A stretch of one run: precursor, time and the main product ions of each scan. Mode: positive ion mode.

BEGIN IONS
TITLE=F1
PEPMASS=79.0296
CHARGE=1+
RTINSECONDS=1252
79.0296 11
52.0189 100
END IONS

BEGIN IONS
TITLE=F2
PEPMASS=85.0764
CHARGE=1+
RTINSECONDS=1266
85.0765 100
68.0501 19
58.0658 18
50.0021 2
END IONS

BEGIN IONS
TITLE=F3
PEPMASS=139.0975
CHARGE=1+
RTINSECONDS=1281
139.0978 100
122.0966 17
122.0795 13
122.0715 71
113.9640 11
112.0872 14
111.0920 15
107.0606 12
98.0969 12
98.0798 12
98.0717 17
97.0765 47
97.0637 13
96.0812 24
96.0560 11
95.0608 18
94.0656 9
82.0657 10
81.0453 26
80.0500 19
72.0814 15
70.0658 32
68.0501 11
66.0345 11
56.9429 12
56.0502 26
55.0549 12
54.0345 11
END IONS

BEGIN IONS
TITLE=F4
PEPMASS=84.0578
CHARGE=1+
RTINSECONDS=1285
84.0562 56
67.0297 4
57.0535 100
56.0502 73
END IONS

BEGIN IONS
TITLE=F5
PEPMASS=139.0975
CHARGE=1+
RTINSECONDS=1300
139.0977 100
122.0966 18
122.0794 14
122.0714 71
113.9639 15
112.0872 10
111.0919 17
107.0606 15
98.0969 12
98.0798 14
98.0717 16
97.0764 48
97.0637 18
96.0812 23
96.0559 9
95.0607 20
81.0452 25
80.0500 14
72.9377 13
72.0814 16
70.0657 26
69.0453 12
68.0501 10
66.0345 17
56.9429 13
56.0502 26
55.0549 15
54.0345 14
END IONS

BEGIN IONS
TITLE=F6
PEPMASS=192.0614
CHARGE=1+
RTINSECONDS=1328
151.0352 15
146.0297 10
128.0193 100
118.9840 5
118.0351 5
110.0089 20
105.0036 16
100.0247 36
86.9932 33
82.0143 24
68.9827 33
68.9527 20
END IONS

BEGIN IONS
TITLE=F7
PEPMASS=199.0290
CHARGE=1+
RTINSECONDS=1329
176.0133 16
158.0028 56
148.0184 5
130.0080 8
125.0027 100
106.9923 92
97.0080 64
78.9976 82
63.0028 14
60.9871 8
END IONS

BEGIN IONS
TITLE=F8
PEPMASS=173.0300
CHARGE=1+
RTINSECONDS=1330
173.0301 6
150.0142 90
145.0351 5
132.0037 32
122.0194 100
104.0090 15
99.0037 41
97.0080 5
80.9932 21
78.9976 9
60.9871 15
END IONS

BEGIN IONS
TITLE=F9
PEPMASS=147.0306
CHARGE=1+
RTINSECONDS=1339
147.0308 8
142.0255 5
124.0151 100
123.9645 7
122.0194 5
97.0080 9
78.9976 11
64.9279 6
60.9871 18
END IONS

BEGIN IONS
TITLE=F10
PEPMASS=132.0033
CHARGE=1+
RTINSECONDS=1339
122.0194 100
120.0235 4
115.9643 8
99.0037 71
97.0080 39
89.0024 9
88.0236 4
88.0047 14
80.9932 7
78.9976 18
61.0113 7
60.9871 15
END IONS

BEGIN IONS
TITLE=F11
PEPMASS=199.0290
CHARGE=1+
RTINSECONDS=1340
176.0133 16
158.0028 54
148.0184 5
130.0080 5
125.0027 100
106.9923 71
97.0080 59
78.9976 61
74.0970 7
63.0028 13
60.9871 9
END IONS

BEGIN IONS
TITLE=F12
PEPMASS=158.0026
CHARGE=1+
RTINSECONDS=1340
148.0184 8
130.0080 5
125.0027 84
120.0237 8
112.1123 9
106.9923 29
97.0080 100
86.0969 5
78.9976 39
60.9871 6
END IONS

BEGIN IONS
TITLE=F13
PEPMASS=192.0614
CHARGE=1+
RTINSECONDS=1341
151.0352 15
146.0298 13
128.0194 100
123.9645 7
118.0351 11
110.0090 10
105.0036 31
100.0247 41
86.9932 30
82.0143 14
68.9827 25
68.9527 6
68.9433 12
64.9279 4
END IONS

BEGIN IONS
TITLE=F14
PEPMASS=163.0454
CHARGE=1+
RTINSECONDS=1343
163.0457 41
140.0297 100
138.0341 9
122.0194 12
97.0080 7
78.9976 5
END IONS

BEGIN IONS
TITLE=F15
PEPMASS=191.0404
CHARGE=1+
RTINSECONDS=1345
191.0405 8
168.0247 65
167.9769 13
167.9633 5
167.9508 11
166.0290 6
163.0457 11
150.0141 21
149.9523 4
149.9403 5
148.9770 4
140.0298 100
139.9821 14
138.0341 20
131.9743 7
122.0193 15
116.9664 18
113.9639 22
105.9633 25
97.0080 5
90.9037 8
80.9456 11
72.9378 16
55.9350 4
END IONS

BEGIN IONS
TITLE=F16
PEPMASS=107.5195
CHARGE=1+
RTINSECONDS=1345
90.9481 8
87.0045 100
77.9993 56
72.9377 18
END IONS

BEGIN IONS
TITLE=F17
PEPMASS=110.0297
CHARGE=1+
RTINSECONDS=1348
90.9482 7
87.0045 93
77.9993 100
72.9377 22
END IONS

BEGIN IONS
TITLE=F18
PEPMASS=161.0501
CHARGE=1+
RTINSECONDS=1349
161.0500 22
138.0341 100
134.0713 6
121.0636 4
120.0558 5
120.0237 10
97.0080 9
78.9975 6
60.9870 5
END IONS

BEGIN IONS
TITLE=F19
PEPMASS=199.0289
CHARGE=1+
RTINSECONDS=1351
176.0133 20
158.0029 48
125.0027 100
106.9923 64
97.0080 74
78.9976 57
74.0970 12
63.0028 7
60.9871 6
END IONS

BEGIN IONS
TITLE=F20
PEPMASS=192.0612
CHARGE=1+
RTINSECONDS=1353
151.0353 12
146.0298 15
128.0194 100
123.9644 8
123.0141 4
118.0351 10
110.0090 9
105.0036 35
100.0247 43
86.9932 33
82.0143 16
68.9827 20
68.9527 5
68.9433 10
END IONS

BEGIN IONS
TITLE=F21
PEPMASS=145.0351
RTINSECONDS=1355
122.0194 100
104.0089 5
97.0079 12
78.9975 19
60.9871 22
END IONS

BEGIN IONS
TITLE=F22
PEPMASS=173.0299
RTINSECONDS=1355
150.0141 92
132.0036 24
122.0194 100
104.0090 9
99.0036 45
97.0080 6
90.9036 4
80.9932 16
78.9976 10
60.9871 14
END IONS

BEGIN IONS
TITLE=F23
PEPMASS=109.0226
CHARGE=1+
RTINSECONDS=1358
88.9528 6
86.0069 100
77.0017 59
70.9424 16
END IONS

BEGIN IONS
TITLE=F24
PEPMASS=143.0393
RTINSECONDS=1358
138.0341 8
125.0234 4
120.0237 100
102.0134 9
101.0713 12
97.0080 65
78.9975 33
60.9871 21
60.9583 4
END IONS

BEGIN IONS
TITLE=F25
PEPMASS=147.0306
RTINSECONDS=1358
147.0308 8
142.0254 10
124.0150 100
123.9644 4
97.0080 18
78.9976 12
64.9278 4
60.9871 11
END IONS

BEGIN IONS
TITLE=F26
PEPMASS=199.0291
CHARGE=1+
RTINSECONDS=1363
176.0134 19
158.0029 38
148.0185 5
125.0027 100
106.9923 48
100.0760 4
97.0080 70
78.9976 40
74.0970 14
63.0028 7
60.9871 5
END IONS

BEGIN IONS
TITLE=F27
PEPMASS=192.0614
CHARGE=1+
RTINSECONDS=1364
151.0352 10
146.0297 15
128.0194 100
123.9645 5
118.0351 11
110.0089 9
105.0036 35
100.0247 37
86.9932 27
82.0143 13
68.9827 14
68.9527 4
68.9433 5
END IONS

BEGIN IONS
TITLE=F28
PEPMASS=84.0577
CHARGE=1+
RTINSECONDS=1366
84.0561 100
56.0502 94
END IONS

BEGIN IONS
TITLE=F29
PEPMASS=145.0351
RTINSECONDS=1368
122.0194 100
97.0080 12
78.9976 22
60.9871 25
END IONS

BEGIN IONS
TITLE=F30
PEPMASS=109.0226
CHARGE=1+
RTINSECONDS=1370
88.9528 7
86.0069 100
77.0017 52
70.9424 13
END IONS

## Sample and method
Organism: Arabidopsis thaliana
Instrument: Q Exactive
Method: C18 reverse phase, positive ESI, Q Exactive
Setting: ambient light
Time: 6 h after wounding
Treatment: wounding
Material: leaves
Extract: methanol-water (1:1)
Genotype: wild type (Col)
Project: Athaliana WT mutant 0-6h positive mode
Repository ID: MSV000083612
